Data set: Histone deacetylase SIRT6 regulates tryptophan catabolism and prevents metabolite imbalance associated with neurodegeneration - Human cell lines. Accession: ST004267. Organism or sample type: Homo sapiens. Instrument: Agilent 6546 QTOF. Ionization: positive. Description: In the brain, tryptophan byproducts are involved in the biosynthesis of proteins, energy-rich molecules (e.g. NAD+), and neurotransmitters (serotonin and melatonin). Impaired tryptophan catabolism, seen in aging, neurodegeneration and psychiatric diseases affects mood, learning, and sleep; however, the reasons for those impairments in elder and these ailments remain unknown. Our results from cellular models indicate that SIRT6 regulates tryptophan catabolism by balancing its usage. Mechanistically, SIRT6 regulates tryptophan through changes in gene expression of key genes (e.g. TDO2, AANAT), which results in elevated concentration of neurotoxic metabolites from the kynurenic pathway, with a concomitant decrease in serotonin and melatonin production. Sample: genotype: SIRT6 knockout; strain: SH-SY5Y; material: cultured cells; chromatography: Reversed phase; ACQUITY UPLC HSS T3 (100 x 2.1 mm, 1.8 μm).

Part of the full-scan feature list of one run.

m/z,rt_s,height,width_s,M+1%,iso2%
304.300,743,3.0e5,6,25,-
398.242,745,6.2e6,5,23,3
393.287,745,6.0e6,5,24,3
421.318,745,5.3e6,5,26,4
773.494,745,2.6e6,5,49,14
376.259,745,1.7e6,5,25,4
768.538,745,5.9e5,5,-,-
414.215,745,5.7e5,6,24,9
789.466,745,1.8e5,5,-,-
91.505,754,2.8e5,174,-,-
90.507,758,7.1e5,167,-,-
288.253,760,2.4e5,6,22,-
186.185,760,1.6e5,5,-,-
209.190,763,5.9e5,10,17,-
191.179,763,1.8e5,10,19,-
111.020,765,2.2e5,154,-,-
332.331,786,1.7e5,6,29,-
270.315,791,4.9e5,9,21,2
284.331,794,1.3e6,9,22,3
214.216,801,3.7e5,5,16,-
299.183,804,1.8e5,6,20,-
370.201,827,2.4e5,5,-,-
298.347,834,9.1e5,11,22,3
312.362,834,5.7e5,9,24,3
313.235,834,4.0e5,11,19,3
312.229,834,2.3e5,5,-,-
336.310,834,2.0e5,14,24,4
267.172,834,1.7e5,5,17,-
243.135,843,1.7e5,15,18,-
269.208,863,2.3e5,5,17,-
140.068,869,2.2e5,61,7,-
281.172,873,1.3e6,5,17,-
259.190,873,3.0e5,5,18,-
105.042,873,2.1e5,489,-,-
304.248,873,2.0e5,5,21,-
762.600,882,1.5e6,5,48,13
788.616,882,1.4e6,5,49,14
144.982,882,3.8e5,160,6,42
784.582,882,3.1e5,6,45,18
810.597,882,2.8e5,8,52,17
790.558,882,2.7e5,184,47,15
813.683,882,2.2e5,5,55,20
760.584,882,2.0e5,5,49,-
734.568,882,1.9e5,5,42,-
184.985,882,1.8e5,45,7,42
301.141,883,2.3e5,8,22,-
60.044,887,4.3e5,317,-,-
270.243,890,3.6e5,8,21,-
256.263,890,2.1e5,5,21,-
425.214,918,7.3e5,5,22,-
448.290,918,6.1e5,5,26,-
644.493,928,2.3e5,11,35,9
124.087,929,1.7e5,127,-,-
600.467,931,3.5e5,13,34,8
605.422,931,2.2e5,13,35,8
556.441,933,5.1e5,13,32,8
561.396,933,3.3e5,13,31,7
496.420,933,1.8e5,14,-,-
512.415,936,6.7e5,13,31,6
517.370,936,4.5e5,13,30,6
473.344,938,7.6e5,11,27,6
468.389,938,7.6e5,11,26,6
429.318,939,1.1e6,13,26,5
424.363,939,5.9e5,13,25,5
452.394,939,1.8e5,14,32,7
385.292,941,8.2e5,11,22,4
380.337,941,4.9e5,11,24,4
408.368,941,2.7e5,14,29,5
341.266,952,9.0e5,6,19,3
297.240,952,6.4e5,6,18,-
336.310,952,3.1e5,6,23,-
364.342,952,2.5e5,6,25,-
702.535,964,1.8e5,16,44,13
658.509,967,3.2e5,15,38,11
614.483,969,4.9e5,15,34,9
456.368,971,3.3e5,6,32,6
505.349,971,3.0e5,8,31,7
500.394,971,1.9e5,8,35,7
570.457,972,6.6e5,16,34,-
417.297,972,5.7e5,8,27,4
461.323,972,5.2e5,6,30,5
373.271,972,4.5e5,8,25,4
412.342,972,2.9e5,8,30,5
440.373,972,1.9e5,6,30,-
368.315,972,1.7e5,8,30,-
526.431,974,9.1e5,16,31,7
482.405,976,9.8e5,16,30,-
663.464,976,1.9e5,15,38,9
443.334,977,1.7e6,16,-,-
438.379,977,8.2e5,16,24,-
394.352,977,7.4e5,16,23,-
350.326,977,3.1e5,16,23,4
422.383,977,2.4e5,16,28,5
378.357,977,1.9e5,16,28,-
619.438,978,3.1e5,15,-,-
575.412,981,4.6e5,15,32,8
531.386,983,6.2e5,16,32,7
487.360,984,1.1e6,16,29,6
399.308,986,1.3e6,16,25,4
355.282,986,8.3e5,16,21,-
444.337,986,4.7e5,16,-,-
480.425,987,2.9e5,8,31,-
485.381,987,2.5e5,8,32,-
889.745,991,1.9e5,138,60,-
915.761,991,1.8e5,137,-,-
413.266,998,3.4e5,9,27,-
270.279,1004,2.2e5,5,22,-
436.399,1006,3.4e5,8,29,6
441.354,1006,3.0e5,8,28,-
393.297,1008,1.9e5,8,28,5
589.428,1017,1.8e5,23,36,8
545.402,1020,2.5e5,21,33,7
413.323,1021,5.7e5,21,24,4
501.376,1021,4.2e5,21,31,6
457.350,1022,7.1e5,23,27,5
369.297,1022,3.3e5,23,26,4
628.498,1030,1.7e5,21,-,-
584.472,1031,2.6e5,23,34,8
540.446,1033,3.7e5,23,32,6
496.420,1035,4.0e5,23,31,6
408.368,1035,3.4e5,23,27,4
452.394,1036,3.6e5,23,28,5
102.128,1037,4.9e5,24,-,-
122.096,1037,2.0e5,24,10,7
130.159,1037,1.9e5,46,11,-
101.071,1038,5.0e5,10,6,-
124.087,1038,2.1e5,13,7,-
144.982,1041,4.4e5,15,5,43
74.096,1043,1.7e5,20,-,-
932.790,1046,1.6e5,13,65,-
912.821,1047,4.8e5,9,62,22
938.837,1047,4.5e5,9,66,23
59.060,1047,3.1e5,6,-,-
466.410,1047,1.9e5,11,31,8
422.383,1047,1.8e5,15,29,-
127.100,1048,1.3e6,5,5,34
289.169,1048,6.8e5,5,-,-
291.166,1048,6.4e5,5,-,-
788.615,1048,6.0e5,8,52,17
762.600,1048,5.8e5,8,51,15
91.123,1048,5.8e5,5,-,-
436.399,1048,3.6e5,23,29,-
480.425,1048,3.1e5,19,29,7
176.139,1048,2.6e5,9,8,-
227.025,1048,2.2e5,5,-,-
524.451,1048,2.2e5,11,33,7
794.583,1048,2.0e5,5,47,26
594.581,1048,2.0e5,10,42,12
790.594,1048,1.7e5,6,47,15
118.086,1050,2.0e6,6,6,-
392.373,1050,3.2e5,28,25,4
132.102,1051,4.4e5,5,-,-
136.062,1052,3.1e5,6,-,-
115.123,1052,2.3e5,5,-,-
60.044,1052,1.8e5,8,-,-
64.016,1055,8.4e6,4,-,-
64.016,1058,1.6e7,5,3,-
90.977,1058,2.9e6,8,1,1
158.964,1058,8.1e5,6,3,-
226.951,1058,7.8e5,6,4,-
105.042,1058,5.2e5,9,5,-
132.003,1058,2.7e5,6,-,-
294.939,1058,2.0e5,6,-,-
140.068,1060,7.8e5,10,6,-
156.042,1060,2.8e5,13,7,8
362.926,1060,1.8e5,6,-,-
784.582,1062,4.2e5,8,46,15
810.597,1062,4.2e5,8,48,15
144.982,1063,2.8e5,10,-,-
790.558,1066,2.3e5,13,47,14
308.091,1067,7.9e5,9,14,5
147.076,1067,5.1e5,9,7,-
762.600,1068,1.0e6,9,46,13
788.616,1068,9.5e5,9,50,16
813.683,1070,2.8e5,8,55,20
759.636,1070,1.7e5,8,49,18
773.945,1071,5.0e5,8,81,-
801.905,1075,4.6e5,10,89,-
73.532,1075,2.1e5,8,-,-
90.507,1076,5.5e6,9,-,-
184.986,1076,2.6e6,8,6,40
91.505,1076,2.2e6,9,1,4
111.020,1076,1.8e6,9,-,-
112.018,1076,7.8e5,9,-,-
91.008,1076,4.3e5,9,3,7
92.503,1076,3.6e5,9,-,-
143.959,1076,3.4e5,8,5,39
69.994,1076,2.6e5,9,-,-
92.006,1076,2.5e5,9,-,-
111.522,1076,1.9e5,9,-,-
89.008,1080,4.4e5,14,-,-
947.452,1080,2.4e5,11,91,-
657.234,1085,7.0e5,29,30,9
919.492,1086,3.0e5,29,92,-
773.945,1091,5.0e5,34,81,-
366.139,1091,3.4e5,34,19,4
64.026,1095,2.6e5,15,-,-
60.044,1100,1.2e6,6,3,-
64.026,1106,2.4e5,31,-,-
64.035,1106,1.6e5,39,-,-
68.993,1150,2.0e5,74,-,-
90.008,1154,5.1e5,74,-,-
110.020,1155,5.8e5,70,-,-
89.507,1156,5.4e6,71,-,-
182.985,1157,1.5e6,79,8,-
88.509,1159,3.9e5,75,-,-
141.958,1161,8.9e5,83,-,-
